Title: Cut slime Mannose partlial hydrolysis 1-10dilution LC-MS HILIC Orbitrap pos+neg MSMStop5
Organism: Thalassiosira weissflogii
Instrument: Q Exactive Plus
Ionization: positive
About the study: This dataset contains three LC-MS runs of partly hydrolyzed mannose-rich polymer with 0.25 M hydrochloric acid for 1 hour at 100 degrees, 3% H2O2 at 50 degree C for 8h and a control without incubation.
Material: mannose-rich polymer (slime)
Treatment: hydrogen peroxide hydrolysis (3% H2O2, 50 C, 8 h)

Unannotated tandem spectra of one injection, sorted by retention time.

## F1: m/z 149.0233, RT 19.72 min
(64.928,7) (66.967,3) (105.954,4) (121.029,13) (123.965,59) (124.968,6) (149.023,100)

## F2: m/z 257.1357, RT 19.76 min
(71.086,2) (76.004,1) (98.984,2) (109.101,1) (118.079,1) (124.057,1) (144.175,1) (238.881,2) (255.122,2) (255.251,2) (257.136,100)

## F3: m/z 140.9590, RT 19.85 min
(74.097,5) (81.045,3) (95.061,3) (113.964,2) (114.081,1) (116.972,20) (118.968,9) (121.040,11) (123.056,2) (124.087,11) (139.050,3) (140.959,100)

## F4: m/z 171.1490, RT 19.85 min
(66.928,3) (72.045,17) (83.086,3) (89.071,46) (109.101,1) (125.096,2) (153.091,3) (171.149,100)

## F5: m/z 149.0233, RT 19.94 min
(64.928,6) (105.954,4) (121.029,12) (123.965,53) (124.968,4) (149.023,100)

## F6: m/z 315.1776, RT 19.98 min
(57.070,1) (136.149,1) (181.967,1) (255.157,1) (290.898,1) (313.233,4) (315.178,100)

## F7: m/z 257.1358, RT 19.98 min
(57.071,2) (88.119,1) (110.965,1) (140.831,1) (144.175,2) (223.171,1) (238.882,2) (255.122,2) (255.251,5) (257.136,100)

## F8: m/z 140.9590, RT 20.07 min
(66.925,1) (66.928,8) (79.936,1) (81.045,7) (96.081,2) (113.964,2) (116.972,25) (118.968,9) (121.040,8) (124.087,10) (125.072,1) (139.050,2) (140.959,100)

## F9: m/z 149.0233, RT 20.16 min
(64.928,6) (105.954,3) (121.029,13) (123.965,56) (124.968,7) (146.980,3) (149.023,100)

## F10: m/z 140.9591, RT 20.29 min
(68.916,1) (72.081,1) (74.097,3) (81.045,3) (94.101,2) (113.964,3) (116.972,26) (118.968,9) (121.040,9) (124.087,11) (139.050,6) (140.959,100)

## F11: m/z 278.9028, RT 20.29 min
(57.071,1) (59.050,2) (66.927,2) (66.930,1) (87.045,1) (101.060,1) (140.959,17) (141.959,1) (142.955,1) (149.023,11) (150.027,1) (162.941,5) (200.926,1) (260.892,1) (277.176,1) (278.903,100)

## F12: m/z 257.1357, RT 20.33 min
(59.064,1) (71.086,2) (123.056,1) (144.176,1) (238.881,5) (255.121,2) (257.136,100)

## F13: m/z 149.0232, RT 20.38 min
(64.928,6) (105.954,4) (121.029,11) (123.965,53) (124.968,5) (149.023,100)

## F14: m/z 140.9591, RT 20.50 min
(57.936,1) (72.081,1) (72.938,1) (74.097,2) (81.045,7) (114.957,1) (116.972,24) (118.967,9) (121.040,10) (123.055,3) (124.087,10) (125.071,3) (139.050,6) (140.959,100)

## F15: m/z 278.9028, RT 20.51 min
(59.050,2) (68.079,1) (87.044,2) (140.959,13) (141.958,1) (142.956,1) (147.092,1) (149.023,11) (150.027,1) (162.941,3) (253.144,1) (260.893,2) (274.799,1) (277.177,1) (278.903,100)

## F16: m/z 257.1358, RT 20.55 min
(64.936,1) (71.086,2) (83.967,1) (98.984,3) (100.989,1) (123.056,1) (144.175,2) (171.062,2) (206.244,1) (238.882,3) (255.121,3) (255.251,2) (257.136,100)

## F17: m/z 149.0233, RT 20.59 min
(64.928,8) (66.967,4) (105.954,4) (121.029,12) (123.965,53) (124.968,6) (146.980,2) (149.023,100)

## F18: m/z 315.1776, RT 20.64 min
(71.086,1) (83.003,1) (148.012,1) (255.157,1) (313.235,5) (315.178,100)

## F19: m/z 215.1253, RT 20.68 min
(53.039,1) (57.071,2) (71.086,1) (80.948,6) (88.076,1) (90.977,2) (95.049,2) (111.044,1) (129.055,1) (141.000,10) (142.004,1) (155.070,2) (158.027,6) (173.081,3) (213.110,3) (213.146,1) (215.125,100)

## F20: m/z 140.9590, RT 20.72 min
(57.905,1) (72.938,1) (74.097,2) (81.045,3) (95.050,1) (95.061,3) (99.056,1) (113.964,2) (116.972,19) (118.968,9) (121.040,7) (123.056,2) (124.087,10) (139.050,5) (140.959,100)

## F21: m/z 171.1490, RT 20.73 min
(72.045,18) (83.086,5) (89.072,43) (109.102,3) (125.096,1) (153.091,3) (171.149,100)

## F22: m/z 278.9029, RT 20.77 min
(59.050,1) (140.959,13) (141.959,2) (142.955,2) (149.023,10) (162.941,4) (260.893,1) (277.142,1) (277.178,1) (278.903,100)

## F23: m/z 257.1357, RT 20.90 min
(57.071,1) (72.936,1) (95.086,1) (95.876,1) (98.985,1) (99.074,1) (122.924,1) (123.055,1) (144.174,2) (197.115,2) (233.241,1) (238.881,5) (247.735,1) (255.120,2) (257.136,100)

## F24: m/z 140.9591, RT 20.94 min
(60.045,2) (74.097,2) (78.909,1) (81.045,5) (95.061,2) (116.972,28) (118.968,11) (121.040,9) (124.087,11) (139.050,5) (139.113,2) (140.959,100)

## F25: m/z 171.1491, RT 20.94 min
(66.929,2) (72.045,16) (83.086,5) (89.072,41) (107.086,1) (109.102,1) (153.091,3) (171.149,100)

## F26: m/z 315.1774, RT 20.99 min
(61.887,1) (64.088,1) (89.060,1) (94.875,1) (298.688,1) (313.234,6) (315.177,100)

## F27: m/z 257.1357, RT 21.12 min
(57.071,1) (104.107,1) (144.174,1) (199.058,1) (223.169,1) (238.882,2) (240.908,1) (241.233,1) (255.120,2) (255.252,5) (257.136,100)

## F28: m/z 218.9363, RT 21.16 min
(200.926,100) (201.925,11) (202.922,4) (217.105,10) (218.936,13)

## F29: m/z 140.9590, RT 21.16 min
(74.097,4) (81.045,3) (95.061,2) (95.085,2) (113.964,2) (116.972,31) (118.967,13) (121.040,9) (123.056,2) (124.087,12) (131.975,2) (139.050,7) (140.959,100)

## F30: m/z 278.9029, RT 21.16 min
(57.071,1) (59.050,1) (66.926,1) (66.930,1) (87.045,1) (140.959,11) (141.958,1) (142.956,1) (149.023,8) (162.941,2) (260.893,1) (277.179,1) (278.903,100)

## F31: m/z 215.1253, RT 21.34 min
(53.039,1) (57.071,2) (77.039,1) (80.948,5) (88.076,1) (90.977,2) (95.050,2) (111.044,1) (141.000,10) (155.070,2) (158.027,7) (173.081,2) (213.110,3) (213.146,1) (215.125,100)

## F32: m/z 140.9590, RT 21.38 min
(66.929,6) (74.097,3) (81.045,3) (96.082,1) (113.964,2) (116.972,28) (118.967,13) (121.040,11) (123.056,2) (124.087,11) (139.050,3) (140.959,100)

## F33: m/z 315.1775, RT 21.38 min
(57.943,1) (91.114,1) (134.089,1) (159.799,1) (186.101,1) (197.115,1) (203.127,1) (255.156,2) (257.103,1) (313.234,6) (315.177,100)

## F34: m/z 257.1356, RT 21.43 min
(71.086,1) (98.985,2) (123.055,1) (171.063,2) (238.881,1) (255.120,2) (255.252,3) (257.136,100)

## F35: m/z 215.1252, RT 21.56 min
(53.039,1) (57.071,2) (80.948,5) (88.076,1) (90.977,2) (95.050,2) (111.044,1) (141.000,10) (155.070,2) (158.027,6) (173.081,2) (213.110,3) (213.145,1) (215.125,100)

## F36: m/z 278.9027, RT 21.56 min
(57.071,1) (59.050,1) (140.959,14) (141.958,1) (147.092,1) (149.023,9) (162.941,3) (252.911,1) (260.892,1) (277.178,1) (278.903,100)

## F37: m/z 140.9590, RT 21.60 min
(74.097,3) (81.045,6) (88.986,1) (116.972,23) (118.967,9) (121.040,8) (124.087,9) (139.050,6) (140.959,100)

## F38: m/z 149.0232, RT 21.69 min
(64.928,7) (105.954,4) (121.029,13) (123.965,55) (124.968,6) (149.023,100)

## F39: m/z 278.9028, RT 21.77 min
(59.050,1) (87.045,1) (101.060,1) (140.959,12) (141.959,2) (147.092,1) (149.024,10) (150.027,1) (162.941,4) (260.892,2) (277.178,2) (278.903,100)

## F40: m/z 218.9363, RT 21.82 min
(200.926,100) (201.925,10) (202.922,3) (217.105,10) (218.936,12)
